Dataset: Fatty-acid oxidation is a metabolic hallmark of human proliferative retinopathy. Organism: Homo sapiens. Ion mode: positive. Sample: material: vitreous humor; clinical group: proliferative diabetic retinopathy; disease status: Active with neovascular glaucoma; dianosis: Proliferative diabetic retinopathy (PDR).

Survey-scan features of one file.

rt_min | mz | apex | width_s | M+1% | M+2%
2.14 | 294.906 | 9.1e4 | 7 | - | -
2.15 | 444.056 | 1.4e5 | 6 | - | -
2.15 | 448.051 | 9.7e4 | 6 | - | -
2.16 | 74.096 | 1.2e6 | 39 | - | -
2.16 | 347.954 | 2.0e5 | 7 | 24 | -
2.16 | 576.332 | 9.0e4 | 17 | - | -
2.17 | 123.092 | 8.0e5 | 157 | - | -
2.18 | 344.207 | 4.6e5 | 13 | - | -
2.19 | 182.962 | 1.2e5 | 14 | - | -
2.20 | 307.096 | 1.7e5 | 10 | - | -
2.21 | 412.108 | 1.1e5 | 6 | - | -
2.23 | 368.082 | 6.0e5 | 6 | 15 | -
2.23 | 296.098 | 1.8e5 | 4 | - | -
2.23 | 394.098 | 1.8e5 | 5 | 24 | -
2.23 | 536.165 | 1.4e5 | 135 | - | -
2.23 | 351.056 | 1.0e5 | 6 | - | -
2.26 | 214.095 | 9.4e4 | 11 | - | -
2.26 | 369.351 | 1.4e5 | 16 | 32 | -
2.26 | 532.277 | 1.2e5 | 31 | - | -
2.29 | 85.076 | 3.6e5 | 3 | - | -
2.33 | 264.144 | 2.2e5 | 12 | 12 | -
2.33 | 247.118 | 9.9e4 | 10 | - | -
2.34 | 229.107 | 1.0e5 | 14 | - | -
2.37 | 85.076 | 9.7e5 | 3 | - | -
2.37 | 126.102 | 9.6e4 | 3 | - | -
2.37 | 214.095 | 9.0e4 | 14 | - | -
2.38 | 74.060 | 7.9e5 | 7 | - | -
2.38 | 81.045 | 4.7e5 | 3 | - | -
2.38 | 113.071 | 3.5e5 | 4 | - | -
2.38 | 110.071 | 3.4e5 | 5 | - | -
2.38 | 99.055 | 2.1e5 | 3 | - | -
2.38 | 140.082 | 1.7e5 | 4 | - | -
2.38 | 122.071 | 1.5e5 | 4 | - | -
2.38 | 125.084 | 1.5e5 | 4 | - | -
2.38 | 163.098 | 1.4e5 | 2 | - | -
2.38 | 85.040 | 1.4e5 | 3 | - | -
2.38 | 97.076 | 1.3e5 | 3 | - | -
2.38 | 126.066 | 1.1e5 | 5 | - | -
2.38 | 112.087 | 1.1e5 | 4 | - | -
2.38 | 151.098 | 1.0e5 | 4 | - | -
2.38 | 101.071 | 1.0e5 | 6 | - | -
2.40 | 111.020 | 2.3e5 | 7 | - | -
2.42 | 158.154 | 8.4e5 | 6 | 9 | -
2.42 | 85.076 | 7.1e5 | 5 | - | -
2.43 | 200.201 | 3.6e5 | 3 | - | -
2.44 | 336.326 | 1.6e6 | 3 | 26 | -
2.44 | 280.263 | 1.4e6 | 3 | 18 | -
2.44 | 298.274 | 1.3e6 | 2 | 20 | -
2.44 | 232.190 | 4.9e5 | 3 | - | -
2.44 | 172.169 | 4.0e5 | 2 | - | -
2.44 | 356.352 | 3.6e5 | 3 | - | -
2.44 | 183.078 | 3.4e5 | 2 | - | -
2.44 | 465.180 | 3.4e5 | 3 | - | -
2.44 | 268.227 | 3.0e5 | 3 | - | -
2.44 | 296.258 | 2.9e5 | 3 | - | -
2.44 | 129.091 | 2.9e5 | 3 | - | -
2.44 | 512.416 | 2.5e5 | 3 | - | -
2.44 | 370.331 | 2.4e5 | 3 | - | -
2.44 | 97.101 | 2.4e5 | 3 | - | -
2.44 | 475.297 | 2.3e5 | 3 | - | -
2.44 | 184.170 | 2.3e5 | 3 | - | -
2.44 | 239.200 | 2.0e5 | 3 | - | -
2.44 | 343.259 | 1.6e5 | 3 | - | -
2.44 | 156.138 | 1.5e5 | 4 | - | -
2.44 | 263.237 | 1.5e5 | 2 | - | -
2.44 | 221.190 | 1.4e5 | 3 | - | -
2.44 | 266.211 | 1.4e5 | 3 | - | -
2.44 | 380.337 | 1.3e5 | 3 | - | -
2.44 | 319.299 | 1.3e5 | 3 | - | -
2.44 | 363.310 | 1.3e5 | 2 | - | -
2.44 | 241.143 | 1.3e5 | 2 | - | -
2.44 | 452.394 | 1.3e5 | 8 | - | -
2.44 | 531.408 | 1.1e5 | 16 | - | -
2.44 | 155.047 | 1.1e5 | 2 | - | -
2.44 | 366.300 | 9.8e4 | 2 | - | -
2.44 | 239.212 | 9.8e4 | 2 | - | -
2.44 | 172.115 | 9.8e4 | 62 | - | -
2.44 | 295.227 | 9.5e4 | 3 | - | -
2.44 | 540.446 | 9.0e4 | 2 | - | -
2.45 | 214.180 | 1.1e6 | 3 | 13 | -
2.45 | 372.347 | 1.1e6 | 2 | 23 | -
2.45 | 254.211 | 1.0e6 | 3 | - | -
2.45 | 123.080 | 8.5e5 | 4 | 11 | -
2.45 | 242.211 | 7.4e5 | 2 | 12 | -
2.45 | 95.085 | 6.2e5 | 3 | - | -
2.45 | 354.336 | 5.8e5 | 3 | 24 | -
2.45 | 208.169 | 5.7e5 | 3 | 11 | -
2.45 | 352.321 | 5.0e5 | 3 | 26 | -
2.45 | 229.180 | 4.7e5 | 3 | - | -
2.45 | 273.254 | 4.4e5 | 3 | - | -
2.45 | 151.148 | 4.2e5 | 2 | - | -
2.45 | 240.196 | 4.1e5 | 2 | - | -
2.45 | 115.075 | 3.9e5 | 8 | - | -
2.45 | 121.101 | 3.9e5 | 4 | - | -
2.45 | 111.080 | 3.8e5 | 4 | - | -
2.45 | 272.222 | 3.6e5 | 3 | - | -
2.45 | 233.190 | 3.6e5 | 2 | - | -
2.45 | 133.101 | 3.6e5 | 3 | - | -
2.45 | 97.065 | 3.5e5 | 6 | - | -
2.45 | 438.379 | 3.0e5 | 3 | 31 | -
2.45 | 81.070 | 2.9e5 | 4 | - | -
2.45 | 258.206 | 2.9e5 | 2 | - | -
2.45 | 149.132 | 2.8e5 | 4 | - | -
2.45 | 147.117 | 2.7e5 | 4 | - | -
2.45 | 123.117 | 2.5e5 | 7 | - | -
2.45 | 139.075 | 2.4e5 | 14 | - | -
2.45 | 135.117 | 2.4e5 | 9 | - | -
2.45 | 83.085 | 2.4e5 | 3 | - | -
2.45 | 165.164 | 2.3e5 | 2 | - | -
2.45 | 250.178 | 2.2e5 | 3 | - | -
2.45 | 151.112 | 2.2e5 | 4 | - | -
2.45 | 179.143 | 2.2e5 | 3 | - | -
2.45 | 294.243 | 2.2e5 | 3 | - | -
2.45 | 197.154 | 2.1e5 | 3 | - | -
2.45 | 229.193 | 2.1e5 | 2 | - | -
2.45 | 245.175 | 1.9e5 | 3 | - | -
2.45 | 350.305 | 1.7e5 | 3 | - | -
2.45 | 266.152 | 1.5e5 | 2 | - | -
2.45 | 111.117 | 1.5e5 | 3 | - | -
2.45 | 171.101 | 1.5e5 | 9 | - | -
2.45 | 426.357 | 1.5e5 | 2 | - | -
2.45 | 210.185 | 1.4e5 | 3 | - | -
2.45 | 191.143 | 1.4e5 | 4 | - | -
2.45 | 368.316 | 1.4e5 | 3 | - | -
2.45 | 144.138 | 1.4e5 | 4 | - | -
2.45 | 161.132 | 1.3e5 | 3 | - | -
2.45 | 177.127 | 1.3e5 | 5 | - | -
2.45 | 359.254 | 1.2e5 | 3 | - | -
2.45 | 228.588 | 1.2e5 | 2 | - | -
2.45 | 197.117 | 1.1e5 | 5 | - | -
2.45 | 292.227 | 1.1e5 | 3 | - | -
2.45 | 334.310 | 1.0e5 | 2 | - | -
2.45 | 223.133 | 1.0e5 | 8 | - | -
2.45 | 113.096 | 8.9e4 | 4 | - | -
2.46 | 180.175 | 2.6e5 | 2 | - | -
2.46 | 195.138 | 2.5e5 | 5 | - | -
2.46 | 289.248 | 2.2e5 | 2 | - | -
2.46 | 227.164 | 1.9e5 | 3 | - | -
2.46 | 181.159 | 1.8e5 | 3 | - | -
2.46 | 163.148 | 1.6e5 | 3 | - | -
2.46 | 267.159 | 1.3e5 | 4 | - | -
2.46 | 137.132 | 1.2e5 | 6 | - | -
2.46 | 105.070 | 1.2e5 | 4 | - | -
2.46 | 173.132 | 1.1e5 | 4 | - | -
2.47 | 183.138 | 5.9e5 | 3 | - | -
2.47 | 272.258 | 5.2e5 | 3 | - | -
2.47 | 209.154 | 4.5e5 | 4 | 13 | -
2.47 | 165.127 | 3.3e5 | 4 | - | -
2.47 | 266.173 | 3.0e5 | 3 | - | -
2.47 | 447.170 | 2.0e5 | 3 | - | -
2.47 | 169.122 | 1.4e5 | 10 | - | -
2.47 | 343.986 | 1.2e5 | 6 | - | -
2.47 | 116.107 | 1.1e5 | 29 | - | -
2.47 | 191.128 | 9.2e4 | 5 | - | -
2.47 | 230.175 | 4.3e5 | 4 | 15 | -
2.47 | 81.045 | 3.6e5 | 2 | - | -
2.47 | 125.090 | 3.4e5 | 2 | - | -
2.47 | 131.107 | 3.1e5 | 6 | - | -
2.47 | 221.003 | 2.6e5 | 6 | - | -
2.47 | 85.065 | 1.7e5 | 15 | - | -
2.47 | 194.154 | 1.1e5 | 6 | - | -
2.48 | 73.065 | 6.9e5 | 6 | - | -
2.48 | 218.154 | 3.7e5 | 3 | 17 | -
2.48 | 186.149 | 3.5e5 | 7 | - | -
2.48 | 365.105 | 1.9e5 | 10 | - | -
2.48 | 308.009 | 1.3e5 | 26 | - | -
2.48 | 210.149 | 1.3e5 | 8 | - | -
2.48 | 343.188 | 9.7e4 | 3 | - | -
2.49 | 207.159 | 1.1e6 | 5 | 10 | -
2.49 | 279.093 | 2.5e5 | 3 | - | -
2.51 | 244.227 | 2.3e5 | 4 | - | -
2.51 | 216.159 | 2.0e5 | 5 | - | -
2.51 | 176.128 | 1.2e5 | 5 | - | -
2.51 | 163.112 | 9.4e4 | 9 | - | -
2.52 | 198.149 | 1.6e6 | 5 | 10 | -
2.52 | 181.122 | 2.2e5 | 8 | - | -
2.53 | 156.102 | 2.1e5 | 6 | - | -
2.54 | 83.060 | 1.7e6 | 47 | - | -
2.54 | 81.045 | 2.2e5 | 4 | - | -
2.54 | 144.982 | 1.1e6 | 4 | - | -
2.54 | 85.076 | 7.4e5 | 3 | - | -
2.54 | 242.175 | 1.8e5 | 5 | - | -
2.55 | 389.032 | 5.1e5 | 12 | - | -
2.55 | 159.030 | 1.6e5 | 10 | - | -
2.56 | 135.101 | 4.8e5 | 46 | - | -
2.56 | 102.091 | 3.4e5 | 8 | - | -
2.56 | 453.167 | 2.1e5 | 31 | - | -
2.56 | 204.138 | 1.5e5 | 4 | - | -
2.56 | 424.363 | 1.5e5 | 12 | - | -
2.56 | 172.129 | 8.9e4 | 4 | - | -
2.57 | 71.049 | 1.1e5 | 20 | - | -
2.58 | 137.096 | 7.4e5 | 10 | 8 | -
2.58 | 217.191 | 9.6e4 | 8 | - | -
2.58 | 337.126 | 8.9e4 | 16 | - | -
2.59 | 173.117 | 7.7e5 | 8 | - | -
2.59 | 163.042 | 1.6e5 | 10 | - | -
2.59 | 93.070 | 9.8e4 | 11 | - | -
2.60 | 146.980 | 5.9e5 | 14 | - | -
2.60 | 371.022 | 4.1e5 | 11 | - | -
2.60 | 127.112 | 2.0e5 | 11 | - | -
